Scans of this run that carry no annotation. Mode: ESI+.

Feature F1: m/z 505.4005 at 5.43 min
mz | intensity
59.063 | 522
115.089 | 71
149.028 | 26
505.402 | 999

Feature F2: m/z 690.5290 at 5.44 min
mz | intensity
184.073 | 999
185.076 | 242
672.552 | 52

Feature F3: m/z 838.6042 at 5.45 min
mz | intensity
184.074 | 116
753.530 | 206
780.556 | 999
838.609 | 260

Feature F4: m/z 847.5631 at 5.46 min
mz | intensity
219.173 | 62
552.345 | 80
711.553 | 67
718.411 | 44
749.565 | 52
770.509 | 164
787.521 | 58
787.548 | 49
830.523 | 127
847.558 | 999

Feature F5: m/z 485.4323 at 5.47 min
mz | intensity
59.064 | 236
102.128 | 10
485.427 | 999

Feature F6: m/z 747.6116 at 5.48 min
mz | intensity
184.072 | 999
689.557 | 546
729.585 | 75
730.549 | 47
741.554 | 152
742.557 | 149
743.575 | 65

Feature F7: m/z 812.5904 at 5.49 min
mz | intensity
184.073 | 111
752.519 | 86
754.537 | 999

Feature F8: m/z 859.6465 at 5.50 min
mz | intensity
413.266 | 999
469.328 | 406
777.524 | 49

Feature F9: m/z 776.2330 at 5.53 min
mz | intensity
281.050 | 118
355.070 | 260
371.101 | 272
429.091 | 154
445.119 | 173
503.105 | 114
593.455 | 286
717.447 | 280
741.192 | 123
776.232 | 999

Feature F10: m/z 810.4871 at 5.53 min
mz | intensity
184.071 | 19
339.290 | 14
569.454 | 28
625.517 | 131
693.447 | 42
725.567 | 29
741.545 | 8
751.486 | 11
752.521 | 205
810.482 | 999

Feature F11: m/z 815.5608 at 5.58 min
mz | intensity
184.073 | 125
219.173 | 77
233.192 | 34
632.469 | 42
756.472 | 36
756.555 | 87
757.557 | 801
815.565 | 999

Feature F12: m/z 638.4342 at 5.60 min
mz | intensity
88.113 | 272
453.125 | 29
509.187 | 99
565.249 | 73
621.311 | 519
638.436 | 999

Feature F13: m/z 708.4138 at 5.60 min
mz | intensity
88.113 | 132
184.072 | 81
567.482 | 11
593.518 | 15
708.416 | 999

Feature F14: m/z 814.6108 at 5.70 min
mz | intensity
184.073 | 114
755.463 | 50
756.554 | 999
814.604 | 156

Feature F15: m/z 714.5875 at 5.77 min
mz | intensity
184.073 | 324
542.490 | 201
666.483 | 351
667.491 | 54
703.573 | 999
704.580 | 140

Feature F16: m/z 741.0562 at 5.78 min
mz | intensity
184.073 | 297
542.487 | 156
558.464 | 133
666.479 | 151
682.456 | 999
703.575 | 512
719.464 | 94
725.554 | 704
726.566 | 133
741.065 | 70

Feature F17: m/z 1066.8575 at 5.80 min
mz | intensity
184.072 | 197
666.480 | 96
703.573 | 999
704.574 | 893
705.582 | 253
725.557 | 545
726.560 | 523
727.565 | 165
1066.848 | 753

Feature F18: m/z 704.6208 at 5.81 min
mz | intensity
125.000 | 83
184.073 | 999
185.076 | 487
686.569 | 166
702.331 | 73

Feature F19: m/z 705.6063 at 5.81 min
mz | intensity
184.073 | 999
185.076 | 531
186.078 | 261
687.570 | 84

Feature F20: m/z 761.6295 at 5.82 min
mz | intensity
184.073 | 247
703.575 | 999
761.625 | 201

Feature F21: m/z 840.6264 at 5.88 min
mz | intensity
184.073 | 101
782.569 | 999
840.620 | 275

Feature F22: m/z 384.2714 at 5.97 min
mz | intensity
86.096 | 24
118.922 | 24
162.946 | 175
222.019 | 75
262.253 | 103
264.264 | 35
292.299 | 20
354.736 | 30
375.269 | 201
384.273 | 999

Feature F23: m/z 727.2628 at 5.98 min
mz | intensity
544.506 | 398
668.498 | 999

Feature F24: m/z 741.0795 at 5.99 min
mz | intensity
184.073 | 500
599.502 | 203
600.505 | 999
668.496 | 83
682.457 | 97
682.503 | 78
727.570 | 533
728.574 | 96
732.559 | 135
733.556 | 83

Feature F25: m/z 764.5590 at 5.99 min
mz | intensity
184.073 | 187
623.503 | 128
706.590 | 23
764.556 | 999

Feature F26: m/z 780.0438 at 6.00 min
mz | intensity
184.073 | 999
695.459 | 133
732.541 | 308
732.567 | 459
733.562 | 148
753.593 | 127
754.543 | 805
755.538 | 142
769.494 | 185
780.053 | 159

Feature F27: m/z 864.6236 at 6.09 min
mz | intensity
184.074 | 93
522.526 | 74
540.534 | 174
806.571 | 999
864.632 | 434

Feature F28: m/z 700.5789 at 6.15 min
mz | intensity
264.268 | 431
282.280 | 41
502.500 | 123
520.510 | 455
538.520 | 67
682.562 | 999
700.573 | 444

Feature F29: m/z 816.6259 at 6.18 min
mz | intensity
184.073 | 139
758.570 | 999
816.617 | 248

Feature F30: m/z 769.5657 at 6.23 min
mz | intensity
184.074 | 309
597.485 | 92
721.478 | 151
758.570 | 999
759.574 | 170

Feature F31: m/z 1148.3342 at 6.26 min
mz | intensity
184.071 | 202
692.549 | 285
758.573 | 999
759.565 | 185
780.545 | 424
784.577 | 222
785.590 | 388
806.567 | 218
808.568 | 156
1148.324 | 315

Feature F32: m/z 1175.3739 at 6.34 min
mz | intensity
758.568 | 234
759.567 | 118
780.550 | 145
781.554 | 136
782.568 | 274
784.585 | 999
785.586 | 549
806.568 | 306
807.571 | 272
808.583 | 288

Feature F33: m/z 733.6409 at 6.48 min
mz | intensity
184.073 | 999
185.077 | 339
186.078 | 144
715.601 | 55

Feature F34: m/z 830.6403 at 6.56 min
mz | intensity
184.073 | 601
185.075 | 57
219.174 | 85
647.498 | 118
743.586 | 181
757.508 | 43
771.475 | 222
772.590 | 999
813.552 | 92
813.578 | 76

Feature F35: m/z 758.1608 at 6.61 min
mz | intensity
184.073 | 999
185.076 | 115

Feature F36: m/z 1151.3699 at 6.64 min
mz | intensity
184.074 | 55
723.493 | 54
760.585 | 821
761.590 | 162
782.564 | 999
783.571 | 111
1151.362 | 375

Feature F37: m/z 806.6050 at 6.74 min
mz | intensity
184.073 | 350
786.600 | 999
806.598 | 911

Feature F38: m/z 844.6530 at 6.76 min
mz | intensity
184.073 | 116
786.601 | 999
844.649 | 243

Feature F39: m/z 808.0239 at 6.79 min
mz | intensity
184.073 | 423
185.077 | 52
603.533 | 55
625.516 | 175
749.510 | 245
786.601 | 676
787.604 | 999
788.604 | 493

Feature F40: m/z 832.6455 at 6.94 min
mz | intensity
184.074 | 173
604.538 | 144
649.520 | 179
744.587 | 54
745.588 | 375
773.510 | 260
774.600 | 999

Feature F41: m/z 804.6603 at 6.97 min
mz | intensity
184.073 | 150
746.605 | 999
804.653 | 323

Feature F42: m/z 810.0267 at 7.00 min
mz | intensity
184.073 | 999
604.544 | 91
627.500 | 51
750.530 | 81
769.602 | 84
784.582 | 132
785.583 | 200
785.629 | 75
786.632 | 71
787.598 | 94

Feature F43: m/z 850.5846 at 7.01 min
mz | intensity
184.074 | 44
762.597 | 21
763.604 | 165
768.585 | 13
790.506 | 11
791.501 | 108
850.579 | 999

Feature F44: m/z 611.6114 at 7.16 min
mz | intensity
59.063 | 999
60.070 | 79
264.271 | 267
307.299 | 49
534.526 | 993
535.531 | 327
535.545 | 43
552.542 | 175
553.532 | 109
576.488 | 45

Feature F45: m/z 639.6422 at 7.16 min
mz | intensity
88.114 | 368
223.056 | 16
264.269 | 30
510.191 | 50
534.526 | 157
540.526 | 26
552.533 | 71
622.313 | 126
622.405 | 19
639.641 | 999

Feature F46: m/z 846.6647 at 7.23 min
mz | intensity
184.074 | 148
788.617 | 999

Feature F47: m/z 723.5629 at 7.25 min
mz | intensity
580.538 | 270
581.540 | 208
582.545 | 999
723.565 | 873

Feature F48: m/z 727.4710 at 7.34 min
mz | intensity
425.308 | 763
425.813 | 151
429.383 | 99
525.458 | 123
655.580 | 80
691.573 | 71
691.609 | 263
709.607 | 999
710.533 | 68
727.470 | 739

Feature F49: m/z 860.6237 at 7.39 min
mz | intensity
184.073 | 229
441.284 | 102
677.547 | 67
773.649 | 999
801.541 | 139
801.599 | 73
802.632 | 642

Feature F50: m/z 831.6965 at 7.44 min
mz | intensity
184.074 | 160
771.608 | 24
772.622 | 12
773.638 | 246
813.689 | 11
831.689 | 999

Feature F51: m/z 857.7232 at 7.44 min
mz | intensity
184.074 | 141
797.644 | 43
799.669 | 999

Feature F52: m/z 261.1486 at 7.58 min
mz | intensity
98.975 | 999
99.982 | 240
140.008 | 284
141.005 | 672
158.996 | 424
159.036 | 726
159.997 | 546
160.032 | 546
174.116 | 190
201.067 | 204

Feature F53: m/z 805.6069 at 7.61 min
mz | intensity
143.154 | 747
184.075 | 143
385.275 | 999
386.276 | 968
420.324 | 600
421.335 | 511
508.268 | 102
643.629 | 100
664.559 | 191
664.583 | 192

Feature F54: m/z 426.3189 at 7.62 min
mz | intensity
86.097 | 23
118.925 | 17
162.947 | 138
184.072 | 35
222.023 | 56
264.268 | 100
294.200 | 18
307.206 | 15
417.313 | 122
426.321 | 999

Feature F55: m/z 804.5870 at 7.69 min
mz | intensity
184.073 | 33
385.273 | 129
413.266 | 177
414.270 | 166
420.324 | 75
621.487 | 10
642.630 | 16
663.569 | 44
745.481 | 10
804.583 | 999

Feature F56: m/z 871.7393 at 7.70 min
mz | intensity
184.073 | 131
811.654 | 48
813.682 | 999
871.733 | 193

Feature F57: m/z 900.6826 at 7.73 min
mz | intensity
184.073 | 120
813.684 | 447
841.600 | 32
842.664 | 55
900.682 | 999

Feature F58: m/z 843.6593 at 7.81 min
mz | intensity
184.073 | 78
756.587 | 15
778.604 | 18
785.583 | 20
790.607 | 16
791.611 | 15
835.667 | 85
836.668 | 99
837.680 | 101
843.669 | 999

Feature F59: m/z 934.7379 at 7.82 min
mz | intensity
184.074 | 61
849.686 | 182
876.681 | 999

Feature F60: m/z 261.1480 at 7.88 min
mz | intensity
88.113 | 197
98.976 | 999
99.979 | 343
140.002 | 519
141.034 | 180
159.036 | 207
160.038 | 319
177.042 | 141
201.030 | 150
201.060 | 308

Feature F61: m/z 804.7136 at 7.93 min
mz | intensity
184.073 | 999
185.076 | 364
186.076 | 233
413.265 | 724
414.269 | 689
761.544 | 62
786.688 | 81
801.680 | 56
802.116 | 44

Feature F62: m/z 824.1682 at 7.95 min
mz | intensity
640.597 | 322
641.606 | 401
764.592 | 578
765.592 | 999
824.164 | 209

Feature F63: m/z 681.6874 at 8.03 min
mz | intensity
59.063 | 91
88.113 | 111
495.268 | 116
496.261 | 141
552.328 | 158
607.388 | 43
608.393 | 295
643.536 | 78
664.456 | 999
681.680 | 408

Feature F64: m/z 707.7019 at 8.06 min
mz | intensity
59.064 | 10
88.113 | 213
262.252 | 22
584.571 | 22
602.586 | 133
620.597 | 52
630.589 | 12
707.699 | 999

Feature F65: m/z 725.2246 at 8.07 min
mz | intensity
59.065 | 94
335.125 | 465
413.260 | 202
413.281 | 83
643.527 | 999
643.577 | 196
665.434 | 94
665.473 | 52
666.472 | 79
725.231 | 888

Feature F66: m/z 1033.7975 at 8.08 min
mz | intensity
413.265 | 376
642.576 | 380
643.527 | 999
643.581 | 455

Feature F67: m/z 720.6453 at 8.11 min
mz | intensity
100.112 | 160
184.075 | 105
391.278 | 176
579.535 | 999
603.573 | 272
603.610 | 168
605.540 | 225
605.560 | 191
621.605 | 159
720.650 | 689

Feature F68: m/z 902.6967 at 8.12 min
mz | intensity
184.074 | 136
815.700 | 693
843.617 | 55
902.696 | 999

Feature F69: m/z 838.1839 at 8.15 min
mz | intensity
654.616 | 460
655.619 | 447
778.609 | 738
779.612 | 999
838.181 | 317

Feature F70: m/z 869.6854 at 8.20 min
mz | intensity
184.073 | 135
778.592 | 230
778.624 | 120
782.574 | 219
784.543 | 99
810.572 | 119
837.679 | 999
838.683 | 623
841.606 | 140
842.620 | 114

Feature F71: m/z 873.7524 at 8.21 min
mz | intensity
184.075 | 190
600.507 | 62
786.597 | 227
786.630 | 101
813.611 | 194
814.581 | 75
815.703 | 999
837.683 | 73
838.681 | 99
856.729 | 171

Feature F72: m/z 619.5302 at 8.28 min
mz | intensity
88.114 | 22
228.265 | 29
229.271 | 14
601.613 | 16
619.528 | 999

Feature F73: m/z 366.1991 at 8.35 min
mz | intensity
88.114 | 603
201.046 | 83
223.107 | 52
279.094 | 999
282.179 | 42
349.299 | 54
366.199 | 362

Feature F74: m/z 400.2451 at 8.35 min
mz | intensity
88.113 | 999
271.156 | 135
383.282 | 96

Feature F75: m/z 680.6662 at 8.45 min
mz | intensity
59.063 | 122
264.266 | 9
495.271 | 15
551.326 | 17
604.601 | 45
607.392 | 22
622.625 | 8
645.577 | 13
663.454 | 102
680.668 | 999

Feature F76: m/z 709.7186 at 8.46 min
mz | intensity
88.113 | 297
264.269 | 30
586.594 | 12
604.604 | 171
622.613 | 62
709.719 | 999

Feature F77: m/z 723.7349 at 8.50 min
mz | intensity
102.129 | 290
369.352 | 56
370.356 | 93
604.599 | 87
606.607 | 44
608.545 | 37
608.572 | 39
663.444 | 49
706.511 | 56
723.739 | 999

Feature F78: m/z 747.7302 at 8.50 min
mz | intensity
264.272 | 153
347.181 | 55
403.232 | 59
431.342 | 125
459.304 | 91
612.591 | 46
630.619 | 999
646.585 | 42
648.627 | 540
747.727 | 319

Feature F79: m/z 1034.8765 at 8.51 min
mz | intensity
413.265 | 79
644.592 | 999
1017.804 | 76
1034.873 | 566

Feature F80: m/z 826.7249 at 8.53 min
mz | intensity
264.269 | 128
628.637 | 114
646.650 | 412
664.662 | 62
808.701 | 999

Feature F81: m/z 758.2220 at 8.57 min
mz | intensity
184.073 | 34
207.031 | 13
221.085 | 28
281.050 | 133
341.017 | 58
355.071 | 41
415.037 | 41
429.091 | 79
503.107 | 104
758.223 | 999

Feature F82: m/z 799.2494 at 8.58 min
mz | intensity
59.062 | 81
149.023 | 123
167.035 | 45
184.072 | 43
279.162 | 51
391.285 | 362
392.287 | 380
737.438 | 50
739.393 | 33
799.246 | 999

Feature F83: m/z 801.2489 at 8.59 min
mz | intensity
59.063 | 82
184.074 | 196
219.172 | 369
393.291 | 64
658.610 | 94
660.672 | 151
670.621 | 65
741.435 | 72
783.646 | 61
801.249 | 999

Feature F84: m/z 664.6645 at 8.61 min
mz | intensity
278.286 | 104
279.290 | 137
280.294 | 71
496.265 | 78
608.394 | 73
628.637 | 83
629.537 | 329
646.642 | 999
647.671 | 97
664.657 | 657

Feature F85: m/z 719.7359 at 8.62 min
mz | intensity
88.114 | 241
282.278 | 36
283.282 | 49
339.289 | 47
604.534 | 33
614.624 | 46
618.616 | 130
632.627 | 90
651.655 | 38
719.738 | 999

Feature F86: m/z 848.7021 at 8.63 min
mz | intensity
184.071 | 42
549.484 | 53
551.505 | 45
575.506 | 101
723.328 | 90
723.361 | 63
761.591 | 92
783.417 | 29
788.602 | 126
848.698 | 999

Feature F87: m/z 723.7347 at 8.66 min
mz | intensity
88.114 | 349
264.269 | 31
600.607 | 16
618.617 | 209
636.629 | 88
723.733 | 999

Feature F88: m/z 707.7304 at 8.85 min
mz | intensity
88.113 | 226
409.376 | 54
608.636 | 125
620.625 | 70
630.537 | 90
667.227 | 49
672.601 | 191
690.595 | 48
690.717 | 236
707.735 | 999

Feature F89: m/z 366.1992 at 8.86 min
mz | intensity
88.113 | 575
201.048 | 100
279.094 | 999
366.198 | 325

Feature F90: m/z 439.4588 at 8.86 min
mz | intensity
88.114 | 999
102.127 | 79
269.155 | 65
338.204 | 44
352.189 | 89
352.226 | 131
352.358 | 107
422.348 | 46
439.464 | 778

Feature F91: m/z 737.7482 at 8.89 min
mz | intensity
88.113 | 581
264.269 | 73
614.626 | 34
632.636 | 424
650.647 | 171
737.750 | 999

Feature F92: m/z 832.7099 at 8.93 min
mz | intensity
184.074 | 104
221.085 | 26
281.050 | 54
355.068 | 165
356.071 | 70
369.352 | 135
415.038 | 26
429.086 | 25
772.591 | 54
832.713 | 999

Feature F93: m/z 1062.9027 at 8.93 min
mz | intensity
413.266 | 104
672.626 | 999
1062.901 | 580

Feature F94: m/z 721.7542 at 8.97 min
mz | intensity
88.113 | 293
451.221 | 20
580.539 | 14
616.640 | 15
634.651 | 106
721.755 | 999

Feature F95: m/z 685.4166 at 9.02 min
mz | intensity
299.198 | 17
317.209 | 59
429.090 | 17
430.089 | 21
439.377 | 41
440.382 | 66
467.409 | 60
468.414 | 143
617.180 | 26
685.419 | 999

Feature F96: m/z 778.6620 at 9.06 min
mz | intensity
221.048 | 162
461.292 | 61
473.330 | 268
725.609 | 99
743.621 | 957
761.632 | 128
778.657 | 999

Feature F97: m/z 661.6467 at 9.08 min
mz | intensity
346.336 | 61
360.353 | 69
626.613 | 999
661.655 | 238

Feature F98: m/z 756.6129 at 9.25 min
mz | intensity
337.242 | 174
397.298 | 26
696.584 | 346
756.607 | 999

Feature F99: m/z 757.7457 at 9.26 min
mz | intensity
100.113 | 197
337.242 | 37
338.243 | 36
697.589 | 134
757.743 | 999

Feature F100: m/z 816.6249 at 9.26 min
mz | intensity
337.240 | 62
696.586 | 200
756.605 | 999
757.610 | 41
816.620 | 64

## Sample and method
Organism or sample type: Homo sapiens
Study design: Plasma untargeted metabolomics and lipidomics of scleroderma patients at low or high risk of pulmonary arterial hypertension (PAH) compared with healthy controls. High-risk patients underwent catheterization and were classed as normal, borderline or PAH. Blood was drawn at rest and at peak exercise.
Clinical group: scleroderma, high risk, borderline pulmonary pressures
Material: plasma
Method: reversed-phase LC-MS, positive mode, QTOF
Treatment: rest
Study: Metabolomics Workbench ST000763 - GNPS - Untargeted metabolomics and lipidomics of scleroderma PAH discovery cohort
